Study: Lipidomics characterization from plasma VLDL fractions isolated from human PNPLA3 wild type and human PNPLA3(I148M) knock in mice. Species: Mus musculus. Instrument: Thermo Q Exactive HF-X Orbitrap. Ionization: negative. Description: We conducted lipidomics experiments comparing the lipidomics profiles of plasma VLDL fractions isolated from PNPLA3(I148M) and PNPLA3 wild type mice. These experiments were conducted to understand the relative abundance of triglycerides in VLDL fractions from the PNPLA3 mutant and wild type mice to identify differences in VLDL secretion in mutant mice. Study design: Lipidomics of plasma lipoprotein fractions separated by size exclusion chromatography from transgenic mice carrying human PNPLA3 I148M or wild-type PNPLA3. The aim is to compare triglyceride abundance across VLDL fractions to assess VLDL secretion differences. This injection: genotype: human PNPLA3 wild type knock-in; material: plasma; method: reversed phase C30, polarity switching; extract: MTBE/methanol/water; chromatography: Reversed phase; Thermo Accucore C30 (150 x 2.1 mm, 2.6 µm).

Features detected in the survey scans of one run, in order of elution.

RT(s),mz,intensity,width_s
401,460.892,1.9e5,7
401,844.949,1.9e5,14
401,598.922,1.5e5,19
401,564.896,1.5e5,8
401,253.145,1.2e5,17
401,944.941,1.1e5,13
401,576.815,1.0e5,10
401,539.865,1.0e5,16
401,551.883,8.7e4,15
401,528.814,8.7e4,11
401,496.973,8.7e4,4
401,620.799,8.3e4,11
402,652.829,3.5e5,19
402,472.936,3.4e5,7
402,492.856,3.1e5,8
402,500.907,3.0e5,7
402,588.836,2.9e5,6
402,494.853,2.8e5,5
402,456.898,2.8e5,6
402,624.859,2.7e5,19
402,640.810,2.7e5,18
402,522.910,2.6e5,14
402,610.843,2.4e5,18
402,584.841,2.4e5,6
402,548.883,2.3e5,6
402,506.872,2.2e5,7
402,590.898,2.1e5,19
402,472.911,2.1e5,5
402,508.869,2.0e5,6
402,658.820,2.0e5,20
402,316.948,2.0e5,26
402,504.876,1.7e5,5
402,554.939,1.6e5,19
402,530.935,1.6e5,6
402,574.819,1.6e5,15
402,600.919,1.5e5,9
402,735.583,1.5e5,26
402,644.804,1.5e5,19
402,381.175,1.3e5,7
402,532.932,1.3e5,8
402,553.880,1.3e5,9
402,434.981,1.2e5,5
402,426.172,1.2e5,7
402,600.854,1.2e5,8
402,558.869,1.2e5,14
402,570.825,1.1e5,19
402,894.945,1.1e5,18
402,422.937,1.1e5,7
402,396.892,1.1e5,20
402,538.837,1.0e5,15
402,524.820,9.9e4,5
402,424.934,9.3e4,16
402,690.955,9.3e4,5
402,811.583,9.2e4,5
402,582.844,9.0e4,15
402,500.970,8.8e4,4
402,510.865,8.6e4,10
402,369.103,8.6e4,11
402,498.971,8.0e4,4
402,267.068,8.0e4,23
402,462.889,7.8e4,6
403,384.936,2.9e5,31
403,582.909,2.5e5,18
403,793.630,2.2e5,4
403,490.859,1.8e5,8
403,670.838,1.6e5,19
403,762.602,1.4e5,6
403,474.907,1.3e5,14
403,686.790,1.3e5,15
403,542.830,1.1e5,15
403,454.901,1.1e5,11
403,474.933,1.0e5,11
403,674.771,9.5e4,17
403,436.978,8.8e4,7
403,488.949,7.9e4,4
403,436.952,7.4e4,8
403,496.850,7.3e4,9
404,311.169,1.1e5,21
404,596.394,1.0e5,8
404,372.114,8.7e4,34
405,692.781,1.1e5,24
405,564.961,7.4e4,9
405,571.894,1.2e5,24
405,219.098,7.5e4,34
409,256.955,8.3e4,11
410,224.843,1.3e5,53
413,330.112,8.2e4,11
414,249.118,1.1e5,51
415,248.937,1.2e5,6
416,249.010,1.9e5,16
416,249.023,1.4e5,58
419,256.956,7.4e4,11
420,622.410,1.0e5,7
421,210.884,8.1e4,5
422,250.981,9.1e4,26
425,248.937,1.3e5,10
426,504.878,8.6e4,60
427,248.827,1.1e5,16
427,362.942,7.9e4,8
428,247.795,8.5e4,73
428,248.949,2.5e5,53
430,248.830,1.0e5,6
430,262.990,1.0e5,111
430,236.930,9.7e4,38
430,237.076,8.6e4,7
430,644.805,7.6e4,43
433,572.822,7.9e4,30
433,548.948,7.5e4,29
435,533.293,2.8e5,7
435,299.098,7.9e4,25
435,666.846,7.6e4,13
435,534.867,7.2e4,48
435,491.321,1.5e5,7
435,601.280,1.5e5,5
435,224.839,1.2e5,11
435,343.124,7.4e4,57
435,357.065,7.3e4,7
436,249.010,1.4e5,14
436,249.964,1.1e5,31
436,494.853,7.4e4,8
437,249.117,9.4e4,14
437,748.621,8.2e4,11
438,248.940,3.6e5,63
439,248.945,3.2e5,99
439,736.586,9.6e4,49
440,250.160,9.0e4,83
442,623.865,9.7e4,51
442,621.868,9.1e4,19
442,244.114,7.6e4,80
443,490.859,9.8e4,45
443,554.939,8.2e4,27
446,236.930,8.4e4,26
446,727.650,7.3e4,19
447,248.932,1.1e5,11
447,249.964,1.0e5,11
447,256.955,8.3e4,5
447,566.893,7.3e4,17
448,650.832,8.3e4,11
450,726.646,2.1e5,45
450,248.830,1.3e5,27
450,619.870,7.7e4,20
452,224.838,1.3e5,11
453,243.061,7.3e4,31
455,760.522,1.1e5,4
456,249.007,3.6e5,9
457,249.002,3.3e5,18
458,248.730,1.1e5,24
458,384.949,7.6e4,19
458,692.781,7.2e4,27
459,248.906,3.3e5,11
460,666.845,8.0e4,34
461,467.321,1.8e5,6
464,743.596,1.1e5,83
465,242.177,1.0e5,96
465,722.504,8.4e4,6
465,736.586,8.3e4,52
467,582.883,8.1e4,42
469,362.942,7.3e4,34
470,248.827,9.6e4,14
472,224.840,1.3e5,23
472,250.160,9.3e4,58
472,247.795,9.1e4,54
473,325.184,9.3e4,97
475,249.964,1.0e5,28
477,514.894,1.1e5,35
479,346.997,8.4e4,42
480,249.015,1.1e5,9
481,249.117,9.5e4,24
481,219.098,8.8e4,85
481,294.954,7.8e4,9
484,722.505,9.8e4,4
485,480.960,8.5e4,8
485,201.099,8.3e4,114
485,227.028,7.4e4,29
486,621.868,7.5e4,5
489,248.827,1.1e5,14
489,494.363,8.8e4,7
489,514.921,8.4e4,53
489,249.010,1.5e5,13
489,743.595,8.3e4,16
490,587.907,7.2e4,17
492,224.841,1.2e5,16
494,576.883,7.6e4,57
495,330.112,8.7e4,51
495,838.949,8.3e4,22
496,249.964,9.2e4,11
498,207.931,2.0e5,4
503,353.955,1.0e5,52
503,556.871,7.2e4,8
504,538.927,2.1e5,8
504,248.937,1.9e5,17
504,346.997,9.3e4,33
504,602.854,9.1e4,27
504,690.785,8.0e4,18
505,586.838,9.9e4,18
505,249.964,9.9e4,18
505,458.895,8.4e4,60
505,623.864,8.1e4,6
505,492.856,7.6e4,27
506,793.630,1.9e5,7
506,245.989,7.6e4,8
507,638.813,1.1e5,11
507,357.064,9.7e4,10
507,472.936,9.4e4,44
507,688.787,8.7e4,31
507,283.265,8.5e4,4
507,621.867,8.4e4,12
507,253.145,7.2e4,41
507,743.595,7.2e4,13
508,634.881,8.0e4,33
508,590.898,7.9e4,37
509,343.124,8.3e4,42
511,248.827,1.1e5,27
511,247.795,9.2e4,12
513,267.068,8.5e4,16
514,224.836,1.2e5,21
516,605.407,1.8e5,9
517,249.010,1.6e5,53
517,500.907,9.0e4,28
518,249.006,3.3e5,77
519,249.964,7.9e4,4
519,452.923,1.1e5,106
520,573.891,8.4e4,21
522,262.990,7.2e4,8
523,249.964,8.1e4,7
523,534.932,7.5e4,8
524,339.905,8.4e4,66
525,247.795,7.5e4,8
525,250.160,7.2e4,4
526,650.441,8.9e4,6
527,235.919,7.3e4,17
529,359.108,9.6e4,27
530,325.185,7.7e4,10
531,249.964,9.4e4,5
532,210.884,1.2e5,11
532,224.834,1.1e5,12
532,376.068,7.8e4,8
533,804.508,2.2e5,5
533,224.837,1.3e5,26
535,249.964,8.7e4,11
535,838.949,7.8e4,11
535,299.098,7.6e4,84
536,624.425,1.6e5,12
537,248.949,2.4e5,64
538,346.997,9.1e4,4
538,294.954,8.0e4,8
539,446.906,1.2e5,13
539,353.955,8.1e4,5
540,330.112,9.7e4,27
541,310.931,2.2e5,8
541,378.919,1.8e5,7
541,331.973,1.6e5,7
541,267.068,9.2e4,16
543,562.874,1.9e5,12
543,243.060,1.1e5,13
543,250.160,1.1e5,26
543,247.795,9.3e4,26
543,367.135,7.9e4,52
547,640.810,8.6e4,16
547,610.843,7.4e4,26
548,762.536,2.8e5,7
549,312.911,2.5e5,14
549,350.867,2.0e5,7
550,248.827,1.0e5,13
550,492.856,7.5e4,13
550,466.945,7.4e4,14
551,249.964,8.7e4,28
552,248.896,2.8e5,7
552,372.114,8.7e4,27
554,249.014,9.2e4,10
555,248.831,1.1e5,48
555,640.810,7.3e4,5
558,229.051,7.5e4,8
558,658.820,7.5e4,15
560,224.838,1.2e5,17
560,346.997,7.9e4,16
561,550.945,1.0e5,77
561,249.214,7.8e4,8
562,249.117,1.1e5,12
563,500.906,7.8e4,19
564,224.835,1.4e5,17
565,640.810,1.0e5,16
565,838.948,7.8e4,53
565,586.838,7.3e4,8
567,299.098,8.8e4,14
568,256.956,8.7e4,11
568,642.807,8.6e4,15
570,233.931,2.1e5,8
570,236.930,1.7e5,10
570,257.939,1.4e5,44
570,250.981,1.1e5,109
572,262.990,9.8e4,45
573,287.069,7.4e4,9
574,208.073,7.5e4,20
575,249.120,7.7e4,8
577,248.945,3.1e5,99
577,579.391,2.9e5,6
577,472.936,9.1e4,51
577,330.112,7.7e4,18
580,776.500,8.5e4,4
580,250.160,8.4e4,23
583,296.982,2.5e5,186
583,248.829,1.1e5,29
583,311.169,8.4e4,22
585,249.116,8.2e4,9
586,574.451,1.1e5,5
589,248.949,2.8e5,16
589,610.842,9.2e4,11
589,299.098,9.0e4,9
589,658.820,8.3e4,11
589,514.894,1.1e5,52
589,353.955,7.8e4,9
590,280.090,7.7e4,8
591,247.795,7.3e4,16
593,249.010,1.9e5,31
593,330.112,8.8e4,17
594,248.937,1.7e5,7
595,226.966,1.2e5,38
595,339.905,7.8e4,15
597,358.899,2.6e5,5
597,350.868,2.1e5,7
597,367.135,7.7e4,31
597,446.377,8.8e4,6
598,224.832,1.2e5,13
598,484.954,9.0e4,17
600,248.831,1.1e5,4
600,249.964,1.1e5,14
601,249.117,1.2e5,16
604,249.014,1.0e5,17
604,212.965,8.4e4,26
606,248.937,1.5e5,5
606,250.981,1.1e5,17
606,236.930,1.0e5,58
607,350.867,2.0e5,7
607,224.835,1.3e5,45
608,838.948,7.5e4,13
608,384.949,7.3e4,39
610,229.050,1.1e5,27
612,248.932,8.5e4,6
612,278.111,7.7e4,15
613,590.898,7.4e4,14
614,702.588,1.7e5,28
615,770.575,9.2e4,6
615,582.909,8.1e4,28
615,514.922,7.4e4,14
616,848.546,1.7e5,16
617,353.955,8.6e4,42
618,294.954,9.8e4,18
619,849.549,1.2e5,13
620,701.585,3.0e5,37
620,769.572,1.3e5,34
622,719.536,2.0e5,11
622,346.997,1.1e5,27
622,838.949,9.8e4,36
625,798.531,1.1e5,10
626,249.014,1.0e5,11
627,822.530,1.9e5,10
628,514.894,1.1e5,29
629,823.533,7.7e4,10
629,816.541,7.2e4,9
630,904.604,8.0e4,4
631,249.964,9.5e4,19
632,247.795,9.5e4,72
632,311.169,7.9e4,40
633,560.876,2.7e5,6
634,249.116,1.1e5,22
634,262.990,9.4e4,35
635,610.843,9.7e4,13
635,747.617,8.6e4,36
635,814.601,7.7e4,33
635,249.964,1.4e5,10
635,372.127,8.5e4,28
637,747.559,3.1e5,10
637,369.103,8.1e4,15
638,267.068,1.2e5,103
638,287.069,9.7e4,12
639,813.540,1.1e5,8
639,357.064,9.7e4,23
639,749.546,9.5e4,6
640,793.630,7.7e4,9
643,248.949,2.6e5,54
643,248.830,1.5e5,64
643,248.932,9.1e4,15
643,317.097,7.6e4,9
643,315.082,7.4e4,13
643,640.810,8.7e4,34
643,304.914,7.4e4,36
644,249.964,1.0e5,4
645,443.151,7.8e4,14
646,250.160,9.5e4,56
647,727.601,8.1e4,30
648,249.120,8.9e4,11
648,534.932,7.3e4,10
650,798.530,1.5e5,9
650,339.904,8.1e4,10
651,212.911,2.0e5,12
651,207.931,1.1e5,11
651,236.930,9.1e4,26
652,466.945,7.4e4,17
653,250.980,9.5e4,86
